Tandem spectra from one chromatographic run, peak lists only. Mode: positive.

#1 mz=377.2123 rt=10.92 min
peak_mz | Height
--- | ---
232.9304 | 100.0
84.9602 | 23.0
177.1330 | 18.5
195.1629 | 18.0
257.1338 | 17.8
135.9683 | 17.4
326.2202 | 16.8
74.9690 | 15.0

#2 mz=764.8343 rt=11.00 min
peak_mz | Height
--- | ---
288.9221 | 100.0
220.9347 | 34.1
90.9774 | 20.8
617.1153 | 4.6
158.9649 | 4.5
530.6987 | 3.8
386.3874 | 3.6
508.1649 | 3.6
334.8065 | 3.6
51.0441 | 3.4
55.0564 | 3.4
383.4208 | 3.4
72.0562 | 3.3
58.0856 | 3.2

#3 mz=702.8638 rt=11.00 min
peak_mz | Height
--- | ---
226.9518 | 100.0
158.9642 | 56.1
90.9775 | 32.5
288.9234 | 5.8
350.8941 | 5.1
611.2673 | 4.5
120.9106 | 4.4
387.7204 | 3.9
386.2693 | 3.9
294.8714 | 3.8
112.1216 | 3.7
99.9329 | 3.5

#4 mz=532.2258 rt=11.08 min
peak_mz | Height
--- | ---
358.3085 | 100.0
360.3251 | 15.9
376.3205 | 14.9
359.3132 | 7.6
90.9774 | 5.8
80.9492 | 5.0
276.1794 | 4.6
81.0703 | 4.3
517.5084 | 4.2
135.1178 | 4.0

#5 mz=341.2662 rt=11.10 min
peak_mz | Height
--- | ---
341.2664 | 100.0
90.9775 | 36.1
88.0765 | 22.0
80.9483 | 15.3
102.0920 | 10.6
142.1057 | 5.2
146.0105 | 5.2
92.9574 | 5.1
194.1132 | 5.1

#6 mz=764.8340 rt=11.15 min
peak_mz | Height
--- | ---
288.9221 | 100.0
220.9347 | 39.4
90.9773 | 14.9
226.9527 | 4.9
484.4005 | 4.3
158.9648 | 4.3
112.1165 | 4.2
750.0497 | 4.1
51.9125 | 3.9
121.8996 | 3.7
186.9631 | 3.5
424.8441 | 3.4

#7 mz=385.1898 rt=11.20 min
peak_mz | Height
--- | ---
217.0385 | 100.0
235.0490 | 28.9
185.0137 | 18.7
199.0294 | 18.5
203.0241 | 5.7
231.0557 | 4.3
218.0428 | 3.5
348.9663 | 3.2
277.0515 | 3.1

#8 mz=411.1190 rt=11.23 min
peak_mz | Height
--- | ---
343.1322 | 100.0
90.9772 | 10.5
82.9456 | 6.2
294.3211 | 5.9
178.8681 | 5.6
341.0610 | 5.3
180.0714 | 5.1
227.8279 | 5.1
76.9667 | 5.0
93.1114 | 4.8

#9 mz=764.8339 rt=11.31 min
peak_mz | Height
--- | ---
288.9220 | 100.0
220.9349 | 33.8
90.9774 | 24.3
226.9525 | 6.2
135.8710 | 4.1
469.5252 | 4.0
70.9783 | 3.7
286.7091 | 3.6
51.9600 | 3.2

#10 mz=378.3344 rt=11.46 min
peak_mz | Height
--- | ---
378.3353 | 100.0
188.0146 | 63.9
159.9832 | 61.9
173.9989 | 61.5
202.0307 | 24.8
198.0347 | 24.2
73.0949 | 16.8
212.0506 | 16.2
121.1031 | 15.9
89.0604 | 14.2
90.9772 | 13.5
349.9013 | 13.5
333.7452 | 13.3
84.9376 | 12.7
83.0841 | 12.3
57.9226 | 11.9

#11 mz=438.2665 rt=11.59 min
peak_mz | Height
--- | ---
378.3219 | 100.0
396.3332 | 62.4
410.2714 | 60.8
408.2567 | 50.4
406.3207 | 36.5
186.0226 | 28.1
90.9774 | 10.1
388.2321 | 9.5
172.0066 | 9.4
200.0380 | 9.0
379.3258 | 8.0
273.7884 | 7.8
424.3302 | 7.7
411.2768 | 7.6
160.0071 | 7.5
410.3493 | 6.4
182.0644 | 6.0
312.1675 | 5.8
370.0716 | 5.4
187.9173 | 5.3
75.0384 | 5.3
402.8302 | 5.1

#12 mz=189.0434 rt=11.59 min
peak_mz | Height
--- | ---
84.9600 | 100.0
102.9710 | 6.6
50.9878 | 3.6
66.9173 | 3.5
148.0805 | 3.5
103.8744 | 3.4

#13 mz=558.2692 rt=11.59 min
peak_mz | Height
--- | ---
90.9769 | 100.0
220.9356 | 9.3
134.0802 | 5.4
134.8789 | 5.3
347.8360 | 5.2
386.4579 | 5.1
257.1437 | 4.8
65.9578 | 4.0

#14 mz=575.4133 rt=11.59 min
peak_mz | Height
--- | ---
575.4139 | 100.0
90.9773 | 5.4
293.1436 | 4.8
169.9212 | 4.2
319.7741 | 3.9
369.9349 | 3.8
317.8991 | 3.7
339.9166 | 3.7
178.8130 | 3.6
407.0768 | 3.4
362.1016 | 3.4
79.9709 | 3.3
381.6545 | 3.3

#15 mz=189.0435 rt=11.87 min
peak_mz | Height
--- | ---
84.9599 | 100.0
92.9504 | 7.6
130.8993 | 6.2
83.9868 | 5.9
138.9955 | 5.2
151.9359 | 5.1
102.9712 | 5.0

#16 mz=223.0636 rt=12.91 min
peak_mz | Height
--- | ---
209.0130 | 100.0
136.1789 | 93.1
179.9194 | 90.1
116.9642 | 83.7

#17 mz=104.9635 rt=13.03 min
peak_mz | Height
--- | ---
91.0576 | 100.0
95.0167 | 27.3
90.9485 | 21.6
96.9959 | 19.5
81.0009 | 17.0
93.0372 | 8.5
103.0549 | 4.4

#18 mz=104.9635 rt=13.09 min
peak_mz | Height
--- | ---
91.0582 | 100.0
95.0161 | 21.9
96.9960 | 20.4
90.9485 | 20.1
81.0009 | 13.6
95.0499 | 6.0
93.0373 | 5.2

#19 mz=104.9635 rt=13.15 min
peak_mz | Height
--- | ---
91.0581 | 100.0
96.9960 | 22.0
95.0167 | 19.2
90.9485 | 18.7
81.0009 | 14.9
103.0550 | 3.6
93.0372 | 3.5
95.0498 | 3.1

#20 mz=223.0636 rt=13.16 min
peak_mz | Height
--- | ---
173.5273 | 100.0
173.5181 | 96.6
71.1646 | 27.1
101.4119 | 25.1
149.7556 | 24.7
134.2696 | 24.4
186.4060 | 23.7
56.6836 | 22.6
152.5157 | 22.6
53.8543 | 21.4
135.7557 | 21.4
109.7954 | 21.2
59.0889 | 21.1
170.6035 | 21.0

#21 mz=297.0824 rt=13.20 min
peak_mz | Height
--- | ---
283.0328 | 100.0
156.0942 | 21.7
267.0009 | 19.5
107.0521 | 17.6
88.9599 | 16.0
83.9175 | 14.1

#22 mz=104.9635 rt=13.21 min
peak_mz | Height
--- | ---
91.0581 | 100.0
95.0162 | 29.4
90.9484 | 20.0
81.0009 | 18.4
96.9959 | 17.1
93.0372 | 6.5
95.0498 | 3.7
85.9756 | 3.4
86.9249 | 3.3

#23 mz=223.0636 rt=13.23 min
peak_mz | Height
--- | ---
173.5255 | 100.0
51.5631 | 23.9
106.5082 | 23.0
118.7710 | 22.9
50.0672 | 21.9
190.2788 | 21.6
92.3693 | 18.9
89.2279 | 17.8
53.4613 | 17.5

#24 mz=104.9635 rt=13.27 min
peak_mz | Height
--- | ---
91.0581 | 100.0
90.9480 | 23.0
95.0167 | 20.5
96.9959 | 20.4
81.0009 | 18.6
93.0373 | 7.1
95.0498 | 6.8
67.9309 | 3.3

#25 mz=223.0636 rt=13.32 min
peak_mz | Height
--- | ---
173.5212 | 100.0
135.6988 | 14.3
209.7132 | 14.0
185.7066 | 13.8
57.8594 | 13.4
93.5980 | 12.7
138.5736 | 12.6
81.1555 | 12.1
151.3065 | 12.0
127.8472 | 11.6
58.8953 | 11.1
73.8695 | 11.1
57.0885 | 11.0
86.4693 | 11.0

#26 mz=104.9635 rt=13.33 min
peak_mz | Height
--- | ---
91.0576 | 100.0
96.9954 | 17.3
95.0166 | 16.0
81.0009 | 15.4
90.9485 | 12.4
93.0372 | 8.7
95.0498 | 8.6
80.9985 | 3.1

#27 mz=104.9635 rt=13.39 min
peak_mz | Height
--- | ---
91.0581 | 100.0
95.0167 | 22.0
96.9959 | 18.0
90.9485 | 13.3
81.0009 | 12.4
93.0374 | 11.7
95.0497 | 5.4
79.0215 | 3.1

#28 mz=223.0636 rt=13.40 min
peak_mz | Height
--- | ---
209.0130 | 100.0
212.1998 | 76.2
70.0408 | 75.1
68.9334 | 72.8
114.9866 | 69.4

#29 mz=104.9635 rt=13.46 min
peak_mz | Height
--- | ---
91.0582 | 100.0
95.0168 | 18.8
96.9961 | 16.1
90.9485 | 15.7
81.0010 | 14.3
93.0375 | 11.6
95.0498 | 9.6
79.0215 | 5.2

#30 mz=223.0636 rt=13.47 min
peak_mz | Height
--- | ---
91.9563 | 100.0
209.0145 | 94.3
131.9872 | 91.4
123.0236 | 86.0
172.8185 | 79.4
64.9952 | 74.8

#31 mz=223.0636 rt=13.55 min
peak_mz | Height
--- | ---
209.0130 | 100.0
153.0227 | 69.6
207.9467 | 68.0
85.8767 | 66.7
80.8771 | 54.6

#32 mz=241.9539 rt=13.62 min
peak_mz | Height
--- | ---
169.9330 | 100.0
196.9215 | 8.5
214.9322 | 7.4
125.0302 | 6.0
186.9370 | 5.3

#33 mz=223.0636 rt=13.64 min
peak_mz | Height
--- | ---
149.1344 | 100.0
55.9601 | 93.1
88.0844 | 93.1
209.0141 | 90.7
172.9636 | 86.2

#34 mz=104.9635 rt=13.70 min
peak_mz | Height
--- | ---
91.0582 | 100.0
96.9954 | 22.8
95.0162 | 21.1
90.9485 | 17.4
95.0500 | 11.9
81.0010 | 11.8
93.0375 | 11.1
51.9490 | 3.1

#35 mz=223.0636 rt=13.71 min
peak_mz | Height
--- | ---
209.0127 | 100.0
159.1493 | 29.1
68.0499 | 28.8
193.0205 | 28.6
103.8915 | 27.5
127.0767 | 25.5

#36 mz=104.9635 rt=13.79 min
peak_mz | Height
--- | ---
91.0576 | 100.0
95.0161 | 23.5
96.9960 | 15.8
90.9484 | 15.6
95.0500 | 12.8
81.0009 | 12.6
93.0376 | 12.2

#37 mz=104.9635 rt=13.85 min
peak_mz | Height
--- | ---
91.0576 | 100.0
95.0161 | 17.7
90.9485 | 17.7
96.9960 | 16.5
81.0010 | 15.8
93.0372 | 7.8
95.0498 | 4.6
90.9454 | 3.9

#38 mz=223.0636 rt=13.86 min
peak_mz | Height
--- | ---
209.0130 | 100.0
63.0148 | 65.4
125.0544 | 57.0
86.1232 | 51.1
115.1053 | 49.5
85.9636 | 47.1

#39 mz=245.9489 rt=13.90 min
peak_mz | Height
--- | ---
169.9340 | 100.0
164.0346 | 28.2
240.2696 | 27.6
91.0005 | 27.1
177.0442 | 25.6
53.9140 | 22.4
85.8857 | 22.2
68.0590 | 20.4

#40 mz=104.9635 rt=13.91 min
peak_mz | Height
--- | ---
91.0576 | 100.0
96.9960 | 21.3
90.9485 | 17.5
95.0167 | 16.9
81.0009 | 12.7
95.0500 | 10.0
96.9923 | 4.2
93.0372 | 4.1

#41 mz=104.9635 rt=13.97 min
peak_mz | Height
--- | ---
91.0576 | 100.0
95.0161 | 22.7
96.9960 | 16.5
81.0010 | 16.5
90.9484 | 16.1
93.0375 | 11.3
95.0498 | 10.1

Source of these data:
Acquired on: Thermo Fusion
Sample: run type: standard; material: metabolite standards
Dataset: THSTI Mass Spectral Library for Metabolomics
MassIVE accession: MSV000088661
